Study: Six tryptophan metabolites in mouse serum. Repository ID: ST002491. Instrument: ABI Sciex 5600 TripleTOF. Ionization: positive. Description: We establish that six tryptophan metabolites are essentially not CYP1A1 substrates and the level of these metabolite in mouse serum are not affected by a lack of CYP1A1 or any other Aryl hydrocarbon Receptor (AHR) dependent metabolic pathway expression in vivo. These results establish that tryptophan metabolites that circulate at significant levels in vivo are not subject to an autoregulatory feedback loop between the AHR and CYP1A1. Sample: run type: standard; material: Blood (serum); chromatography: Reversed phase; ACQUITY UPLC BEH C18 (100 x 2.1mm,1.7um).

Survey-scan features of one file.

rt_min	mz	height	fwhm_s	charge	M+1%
7.84	314.9093	1.4e2	14	-	-
7.84	221.1147	1.2e2	17	-	-
7.84	225.9128	1.1e2	21	-	-
7.84	277.1018	1.0e2	7	-	-
7.84	385.2211	1.0e2	21	-	-
7.84	453.3067	9.9e1	48	-	-
7.84	158.0027	9.8e1	36	-	-
7.84	223.1331	9.5e1	17	-	-
7.84	384.3102	9.1e1	14	-	-
7.84	153.0914	8.4e1	76	-	-
7.84	67.8042	7.6e1	21	-	-
7.84	476.2993	6.9e1	29	-	-
7.84	123.0975	6.8e1	12	-	-
7.84	484.3482	6.5e1	17	-	-
7.84	233.0789	5.2e1	26	-	-
7.84	111.0812	4.7e1	24	-	-
7.88	409.2796	1.5e2	36	-	-
7.88	525.3635	8.5e1	26	-	-
7.88	337.2232	8.4e1	38	-	-
7.92	249.1844	9.0e1	17	-	-
7.96	327.1794	1.1e2	31	-	-
8.00	218.2116	7.5e2	7	-	-
8.00	392.8170	1.4e2	19	-	-
8.00	547.3464	9.0e1	24	-	-
8.00	221.1529	8.2e1	19	-	-
8.00	309.1306	7.1e1	12	-	-
8.00	209.0809	6.3e1	14	-	-
8.04	179.1071	4.7e2	12	-	-
8.04	313.9062	3.3e2	21	-	-
8.04	131.9669	2.7e2	10	-	-
8.04	195.9120	2.6e2	74	-	-
8.04	69.0115	1.9e2	109	-	-
8.04	77.9982	1.8e2	10	-	-
8.04	341.0950	1.5e2	45	-	-
8.04	454.3056	1.4e2	26	-	-
8.04	209.9333	1.3e2	14	-	-
8.04	397.1828	1.3e2	24	-	-
8.04	82.0142	1.3e2	31	-	-
8.04	372.1053	1.3e2	26	-	-
8.04	109.1010	1.2e2	12	-	-
8.04	205.0853	1.2e2	78	-	-
8.04	209.1152	9.6e1	19	-	-
8.04	185.9257	7.2e1	17	-	-
8.04	115.0746	7.1e1	57	-	-
8.08	279.0931	1.5e2	83	-	-
8.08	288.9185	6.8e1	24	-	-
8.16	321.1314	9.5e2	14	-	-
8.16	121.9677	4.9e1	29	-	-
8.20	387.1990	1.6e2	21	-	-
8.20	313.1446	1.6e2	31	-	-
8.20	209.9361	1.0e2	50	-	-
8.20	181.1235	9.7e1	38	-	-
8.20	445.1164	9.6e1	14	-	-
8.20	272.8788	9.1e1	26	-	-
8.20	245.0770	7.2e1	33	-	-
8.20	204.0972	6.3e1	12	-	-
8.20	279.8653	6.1e1	19	-	-
8.20	337.1073	5.6e1	14	-	-
8.20	323.1490	5.5e1	36	-	-
8.20	116.9738	4.7e1	24	-	-
8.24	161.0953	4.1e2	10	-	-
8.24	329.1576	3.4e2	17	-	-
8.24	85.9405	2.6e2	10	-	-
8.24	171.9923	2.6e2	21	-	-
8.24	125.9635	2.1e2	10	-	-
8.24	294.8643	2.1e2	26	-	-
8.24	178.1228	1.8e2	10	-	-
8.24	139.9634	1.7e2	10	-	-
8.24	151.1114	1.7e2	17	-	-
8.24	138.9744	1.4e2	55	-	-
8.24	517.2963	1.4e2	14	-	-
8.24	327.1429	1.2e2	33	-	-
8.24	315.8433	1.2e2	10	-	-
8.24	227.1269	1.0e2	24	-	-
8.24	211.1325	9.6e1	26	-	-
8.24	300.1507	9.2e1	17	-	-
8.24	191.1044	9.2e1	45	-	-
8.24	67.5219	8.2e1	52	-	-
8.24	234.1004	8.1e1	12	-	-
8.24	186.9803	7.3e1	38	-	-
8.24	291.1590	6.8e1	19	-	-
8.24	120.9686	6.6e1	48	-	-
8.28	352.2380	8.1e1	26	-	-
8.36	171.0641	1.0e2	17	-	-
8.36	481.2619	1.0e2	64	-	-
8.40	236.1678	8.7e2	12	-	-
8.40	156.0414	1.8e2	10	-	-
8.40	349.1916	1.2e2	31	-	-
8.40	363.0794	1.1e2	19	-	-
8.40	165.0890	1.1e2	50	-	-
8.40	136.1127	9.3e1	76	-	-
8.40	277.1038	8.2e1	19	-	-
8.40	301.1399	7.6e1	48	-	-
8.40	393.2096	7.6e1	26	-	-
8.40	295.8964	7.5e1	19	-	-
8.40	285.8828	5.2e1	12	-	-
8.44	393.2974	2.6e2	33	-	-
8.44	229.1425	2.5e2	14	-	-
8.44	261.1319	2.1e2	21	-	-
8.44	123.9643	2.0e2	10	-	-
8.44	97.9994	1.9e2	12	-	-
8.44	225.1113	1.8e2	14	-	-
8.44	155.1065	1.6e2	24	-	-
8.44	172.9558	1.6e2	21	-	-
8.44	388.2566	1.6e2	12	-	-
8.44	144.9819	1.5e2	26	-	-
8.44	274.1716	1.3e2	12	-	-
8.44	130.1591	1.3e2	24	-	-
8.44	445.2422	1.2e2	10	-	-
8.44	141.0706	1.2e2	38	-	-
8.44	140.9614	1.2e2	21	-	-
8.44	214.9166	1.2e2	48	-	-
8.44	161.0119	1.0e2	24	-	-
8.44	216.1296	9.7e1	50	-	-
8.44	56.9417	8.9e1	24	-	-
8.44	87.9363	8.6e1	45	-	-
8.44	115.9383	8.5e1	55	-	-
8.44	230.8903	8.0e1	14	-	-
8.48	295.1519	1.9e2	29	-	-
8.48	484.3532	9.4e1	14	-	-
8.48	177.0898	4.5e1	31	-	-
8.48	68.4951	4.2e1	21	-	-
8.52	202.2168	1.2e3	7	-	-
8.52	237.1120	9.4e1	40	-	-
8.52	547.3465	9.3e1	33	-	-
8.52	223.9886	8.1e1	40	-	-
8.55	313.9044	1.6e2	86	-	-
8.55	279.1592	9.9e1	48	-	-
8.55	281.1383	8.9e1	21	-	-
8.55	234.0966	7.7e1	33	-	-
8.59	373.1848	3.0e2	12	-	-
8.59	369.1944	2.1e2	52	-	-
8.59	409.2819	1.9e2	19	-	-
8.59	445.1216	1.4e2	14	-	-
8.59	285.2797	1.3e2	45	-	-
8.59	275.8874	1.2e2	36	-	-
8.59	337.1645	1.2e2	17	-	-
8.59	219.8984	1.0e2	97	-	-
8.59	330.1970	8.7e1	17	-	-
8.59	473.2722	8.3e1	19	-	-
8.59	209.0788	8.3e1	10	-	-
8.59	387.1979	8.2e1	14	-	-
8.59	511.3503	7.8e1	29	-	-
8.59	123.0807	6.8e1	17	-	-
8.59	321.1687	6.1e1	40	-	-
8.63	223.1335	3.5e2	12	-	-
8.63	349.1840	2.8e2	10	-	-
8.63	453.3078	2.8e2	14	-	-
8.63	299.1109	1.6e2	12	-	-
8.63	109.9429	1.4e2	12	-	-
8.63	256.0801	1.2e2	57	-	-
8.63	397.1896	1.0e2	17	-	-
8.63	119.0864	9.9e1	59	-	-
8.63	225.9134	9.7e1	43	-	-
8.63	139.0749	9.2e1	26	-	-
8.63	181.0835	8.7e1	48	-	-
8.63	309.1345	8.4e1	43	-	-
8.67	243.8842	8.5e1	38	-	-
8.71	345.1889	1.2e2	74	-	-
8.71	241.1428	5.6e1	33	-	-
8.75	454.3069	6.3e1	21	-	-
8.75	213.8890	4.8e1	19	-	-
8.75	74.0599	4.7e1	19	-	-
8.79	122.9636	7.8e2	568	-	-
8.79	138.9761	1.4e2	69	-	-
8.79	371.2049	1.3e2	50	-	-
8.79	361.2353	1.2e2	12	-	-
8.79	355.1112	9.7e1	29	-	-
8.79	483.3536	7.5e1	19	-	-
8.79	267.1222	6.2e1	14	-	-
8.79	158.1536	6.1e1	31	-	-
8.79	140.9599	5.5e1	14	-	-
8.79	115.9380	4.9e1	17	-	-
8.83	130.0650	1.3e3	7	-	-
8.83	265.0363	8.9e2	7	-	-
8.83	215.1255	5.6e2	245	-	-
8.83	373.0953	4.9e2	14	-	-
8.83	309.2266	3.7e2	29	-	-
8.83	313.1442	3.6e2	21	-	-
8.83	475.2869	3.1e2	29	-	-
8.83	163.0771	2.5e2	10	-	-
8.83	293.8571	2.4e2	12	-	-
8.83	349.1949	2.2e2	12	-	-
8.83	336.1307	2.1e2	40	-	-
8.83	445.2770	2.1e2	10	-	-
8.83	410.2772	1.3e2	21	-	-
8.83	272.1583	1.3e2	14	-	-
8.83	214.1138	1.2e2	31	-	-
8.83	210.9349	1.1e2	29	-	-
8.83	94.9653	1.0e2	12	-	-
8.83	372.1029	1.0e2	50	-	-
8.83	123.0991	9.4e1	38	-	-
8.83	103.9542	9.3e1	36	-	-
8.83	385.2203	7.6e1	17	-	-
8.87	139.9872	7.2e1	86	-	-
8.87	167.1064	5.3e1	26	-	-
8.91	184.1151	7.6e2	10	-	-
8.91	274.1703	8.6e1	14	-	-
8.95	277.1047	2.1e2	12	-	-
8.95	341.0944	1.0e2	38	-	-
